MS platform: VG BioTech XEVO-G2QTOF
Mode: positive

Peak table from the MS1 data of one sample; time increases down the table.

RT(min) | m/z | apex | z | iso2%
4.48 | 1357.856 | 6.1e2 | - | -
4.48 | 441.284 | 3.8e2 | - | -
4.48 | 421.271 | 3.6e2 | - | -
4.48 | 1018.917 | 2.7e2 | - | -
4.48 | 712.290 | 2.3e2 | - | -
4.48 | 163.037 | 2.2e2 | - | -
4.48 | 138.057 | 1.8e2 | - | -
4.48 | 1018.160 | 1.7e2 | - | -
4.48 | 736.323 | 1.6e2 | - | -
4.48 | 311.240 | 1.6e2 | - | -
4.48 | 171.994 | 1.6e2 | - | -
4.48 | 588.266 | 1.5e2 | - | -
4.48 | 109.100 | 1.3e2 | - | -
4.48 | 599.218 | 4.2e2 | - | -
4.48 | 712.278 | 3.8e2 | - | -
4.48 | 371.204 | 3.3e2 | - | -
4.48 | 1017.880 | 2.1e2 | - | -
4.48 | 621.349 | 2.0e2 | - | -
4.48 | 681.314 | 1.9e2 | - | -
4.48 | 548.206 | 1.6e2 | - | -
4.48 | 197.118 | 1.4e2 | - | -
4.48 | 158.961 | 9.1e2 | - | -
4.48 | 175.148 | 8.9e2 | - | -
4.48 | 193.158 | 6.5e2 | - | -
4.48 | 1018.640 | 4.7e2 | - | -
4.48 | 381.140 | 3.1e2 | - | -
4.48 | 568.233 | 2.4e2 | - | -
4.48 | 217.157 | 1.9e2 | - | -
4.48 | 457.296 | 1.6e2 | - | -
4.48 | 539.247 | 1.6e2 | - | -
4.49 | 459.303 | 8.7e2 | - | -
4.49 | 712.265 | 4.7e2 | 1 | -
4.49 | 237.180 | 2.5e2 | - | -
4.49 | 353.156 | 2.0e2 | - | -
4.49 | 203.176 | 1.9e2 | - | -
4.49 | 619.344 | 1.8e2 | - | -
4.49 | 251.139 | 1.7e2 | - | -
4.49 | 169.975 | 1.7e2 | - | -
4.49 | 711.261 | 5.9e2 | - | -
4.49 | 485.257 | 3.4e2 | - | -
4.49 | 735.333 | 2.3e2 | - | -
4.49 | 559.395 | 2.2e2 | - | -
4.50 | 1376.543 | 4.4e2 | - | -
4.50 | 381.134 | 4.3e2 | - | -
4.50 | 110.019 | 3.7e2 | - | -
4.50 | 130.050 | 3.0e2 | - | -
4.50 | 416.266 | 2.4e2 | - | -
4.50 | 1031.921 | 2.4e2 | - | -
4.50 | 1357.219 | 2.3e2 | - | -
4.50 | 565.215 | 2.1e2 | - | -
4.50 | 1017.903 | 2.0e2 | - | -
4.50 | 523.366 | 1.5e2 | - | -
4.51 | 1032.648 | 6.1e2 | 1 | -
4.51 | 1032.165 | 4.9e2 | 2 | -
4.51 | 1377.215 | 2.9e2 | - | -
4.51 | 133.102 | 2.8e2 | - | -
4.51 | 1375.865 | 2.6e2 | 3 | -
4.51 | 583.203 | 2.3e2 | - | -
4.51 | 648.217 | 2.1e2 | - | -
4.51 | 220.175 | 1.4e2 | - | -
4.51 | 219.169 | 2.3e2 | - | -
4.51 | 470.263 | 1.7e2 | - | -
4.52 | 1032.416 | 6.3e2 | 2 | -
4.52 | 1376.561 | 3.7e2 | 3 | -
4.52 | 723.458 | 2.3e2 | - | -
4.52 | 1386.858 | 1.5e2 | - | -
4.53 | 551.231 | 8.5e2 | - | -
4.53 | 563.195 | 8.3e2 | - | -
4.53 | 1371.542 | 8.2e2 | - | -
4.53 | 739.364 | 7.8e2 | - | -
4.53 | 1028.152 | 7.4e2 | 2 | -
4.53 | 1027.916 | 5.4e2 | 2 | -
4.53 | 1370.206 | 3.8e2 | 3 | -
4.53 | 1371.872 | 3.6e2 | - | -
4.53 | 558.290 | 3.3e2 | - | -
4.53 | 211.168 | 3.2e2 | - | -
4.53 | 373.224 | 2.8e2 | - | -
4.53 | 723.346 | 2.6e2 | - | -
4.53 | 721.339 | 2.1e2 | - | -
4.53 | 1031.891 | 1.9e2 | - | -
4.53 | 588.267 | 1.6e2 | - | -
4.53 | 377.326 | 1.4e2 | - | -
4.55 | 590.291 | 8.5e2 | - | -
4.55 | 457.289 | 2.6e2 | - | -
4.55 | 626.299 | 2.0e2 | - | -
4.55 | 483.234 | 1.9e2 | - | -
4.55 | 435.248 | 1.8e2 | - | -
4.55 | 233.153 | 1.8e2 | - | -
4.55 | 311.233 | 1.6e2 | - | -
4.59 | 575.282 | 8.3e2 | - | -
4.59 | 738.338 | 4.4e2 | - | -
4.59 | 755.344 | 2.7e2 | - | -
4.59 | 567.208 | 2.7e2 | - | -
4.59 | 453.268 | 2.1e2 | - | -
4.59 | 531.205 | 1.4e2 | - | -
4.60 | 407.288 | 9.0e2 | - | -
4.60 | 449.228 | 2.2e2 | - | -
4.60 | 255.211 | 2.0e2 | - | -
4.60 | 452.244 | 1.9e2 | - | -
4.62 | 286.637 | 7.9e2 | - | -
4.62 | 313.128 | 7.8e2 | - | -
4.62 | 331.138 | 7.2e2 | - | -
4.62 | 127.038 | 6.7e2 | - | -
4.62 | 394.206 | 3.2e2 | - | -
4.62 | 535.233 | 2.2e2 | - | -
4.62 | 515.317 | 1.7e2 | - | -
4.62 | 128.949 | 1.6e2 | - | -
4.64 | 231.049 | 7.0e2 | - | -
4.64 | 295.116 | 6.6e2 | - | -
4.64 | 561.407 | 1.8e2 | - | -
4.64 | 505.352 | 1.4e2 | - | -
4.64 | 123.116 | 1.3e2 | - | -
4.65 | 426.308 | 6.6e2 | - | -
4.65 | 409.304 | 1.4e2 | - | -
4.65 | 777.269 | 1.3e2 | - | -
4.67 | 101.095 | 7.2e2 | - | -
4.67 | 175.148 | 5.7e2 | - | -
4.67 | 810.341 | 5.0e2 | - | -
4.67 | 455.286 | 1.6e2 | - | -
4.67 | 721.351 | 1.6e2 | - | -
4.67 | 473.283 | 1.4e2 | - | -
4.68 | 534.225 | 7.6e2 | - | -
4.68 | 125.099 | 2.8e2 | - | -
4.68 | 143.070 | 2.7e2 | - | -
4.68 | 770.326 | 2.1e2 | - | -
4.68 | 185.079 | 1.9e2 | - | -
4.68 | 203.180 | 1.8e2 | - | -
4.72 | 735.317 | 5.1e2 | - | -
4.72 | 736.306 | 2.9e2 | - | -
4.72 | 451.222 | 1.4e2 | - | -
4.74 | 342.153 | 7.3e2 | - | -
4.74 | 567.225 | 6.6e2 | - | -
4.74 | 1141.799 | 5.2e2 | - | -
4.74 | 427.316 | 3.2e2 | - | -
4.74 | 503.266 | 3.0e2 | - | -
4.74 | 421.171 | 2.7e2 | - | -
4.74 | 640.277 | 2.6e2 | - | -
4.74 | 585.225 | 2.4e2 | - | -
4.74 | 237.188 | 2.4e2 | - | -
4.74 | 123.079 | 1.6e2 | - | -
4.76 | 421.187 | 8.1e2 | - | -
4.76 | 724.369 | 3.6e2 | - | -
4.76 | 601.222 | 2.8e2 | - | -
4.76 | 608.372 | 2.6e2 | - | -
4.76 | 169.976 | 2.3e2 | - | -
4.76 | 485.253 | 1.5e2 | - | -
4.76 | 518.330 | 1.3e2 | - | -
4.77 | 423.274 | 7.0e2 | - | -
4.77 | 439.285 | 6.9e2 | 1 | -
4.77 | 489.275 | 4.0e2 | - | -
4.77 | 421.282 | 3.4e2 | - | -
4.77 | 239.181 | 2.0e2 | - | -
4.79 | 555.367 | 5.8e2 | - | -
4.79 | 573.382 | 5.8e2 | - | -
4.79 | 187.095 | 4.8e2 | - | -
4.79 | 1333.507 | 4.4e2 | - | -
4.79 | 393.315 | 4.0e2 | - | -
4.79 | 539.359 | 3.2e2 | - | -
4.79 | 145.050 | 3.1e2 | - | -
4.79 | 217.157 | 2.4e2 | - | -
4.79 | 210.155 | 2.2e2 | - | -
4.79 | 161.131 | 1.9e2 | - | -
4.79 | 481.306 | 1.9e2 | - | -
4.81 | 325.114 | 7.9e2 | - | -
4.81 | 621.358 | 5.4e2 | - | -
4.81 | 502.259 | 4.8e2 | - | -
4.81 | 423.298 | 4.7e2 | - | -
4.81 | 442.313 | 2.5e2 | - | -
4.81 | 269.191 | 2.1e2 | - | -
4.81 | 159.117 | 2.0e2 | - | -
4.81 | 347.255 | 1.9e2 | - | -
4.81 | 85.028 | 1.5e2 | - | -
4.85 | 549.218 | 7.5e2 | - | -
4.85 | 395.320 | 6.5e2 | - | -
4.85 | 451.243 | 4.4e2 | - | -
4.85 | 517.324 | 3.3e2 | - | -
4.85 | 568.223 | 2.2e2 | - | -
4.85 | 568.251 | 2.1e2 | - | -
4.85 | 505.356 | 1.4e2 | - | -
4.86 | 439.277 | 5.6e2 | - | -
4.86 | 709.383 | 4.6e2 | - | -
4.86 | 537.252 | 4.1e2 | - | -
4.86 | 577.402 | 3.9e2 | - | -
4.86 | 119.083 | 3.3e2 | - | -
4.86 | 541.213 | 2.6e2 | - | -
4.86 | 137.094 | 1.4e2 | - | -
4.88 | 787.297 | 5.4e2 | - | -
4.88 | 175.149 | 4.4e2 | - | -
4.88 | 135.116 | 3.6e2 | - | -
4.88 | 235.167 | 3.5e2 | - | -
4.88 | 253.180 | 2.0e2 | - | -
4.88 | 836.443 | 1.6e2 | - | -
4.90 | 443.316 | 8.2e2 | - | -
4.90 | 235.177 | 3.1e2 | - | -
4.90 | 565.222 | 3.0e2 | - | -
4.90 | 648.212 | 2.8e2 | - | -
4.90 | 601.346 | 2.7e2 | - | -
4.90 | 793.338 | 2.5e2 | - | -
4.90 | 275.199 | 2.1e2 | - | -
4.90 | 586.239 | 2.0e2 | - | -
